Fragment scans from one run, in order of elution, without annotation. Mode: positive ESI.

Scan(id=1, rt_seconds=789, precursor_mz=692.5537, masses=[138.0539,184.0733,185.0763,267.2323,509.4557,550.5216,551.5095,552.5222,689.6283,689.6755], heights=[0.07,1.00,0.11,0.07,0.08,0.23,0.16,0.16,0.08,0.09])

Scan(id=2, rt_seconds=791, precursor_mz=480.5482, masses=[109.1008,152.1482,176.1088,221.1480,228.2705,230.2497,254.2910,284.0444,339.2886,480.5483], heights=[0.13,0.12,0.12,0.12,0.14,0.12,0.28,0.13,0.35,1.00])

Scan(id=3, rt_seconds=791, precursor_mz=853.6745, masses=[164.0127,184.0720,576.5020,782.5660,794.5969,795.6030,850.6761,851.6644,851.7332,853.6710], heights=[0.22,0.64,0.22,0.39,0.79,0.30,0.40,0.37,0.22,1.00])

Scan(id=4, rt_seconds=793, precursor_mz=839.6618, masses=[184.0723,577.5179,578.5235,656.6024,778.6090,780.5862,781.6029,836.6135,837.6794,839.6592], heights=[1.00,0.23,0.09,0.09,0.11,0.18,0.17,0.12,0.17,0.52])

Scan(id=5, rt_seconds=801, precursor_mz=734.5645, masses=[95.0814,133.0870,184.0729,185.0763,186.0848,339.2889,465.9072,592.5361,610.7461,734.5673], heights=[0.06,0.06,1.00,0.14,0.10,0.06,0.06,0.08,0.06,0.19])

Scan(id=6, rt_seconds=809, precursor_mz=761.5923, masses=[75.0634,86.0974,124.9994,147.9988,184.0730,184.1203,185.0744,453.7590,600.1032,650.9166], heights=[0.09,0.08,0.09,0.08,1.00,0.09,0.11,0.08,0.08,0.09])

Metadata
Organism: Homo sapiens sputum microbiota with fermented food microbes
MS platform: maXis
Study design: Co-cultures of cystic fibrosis sputum samples with fermented food samples were grown in the WinCF system. Designs include fermented foods alone, sputum alone, sputum with food, and fermented foods at varying pH.
Treatment: co-culture with fermented food FF13
Material: cystic fibrosis sputum
Project: CF Sputum vs. Food
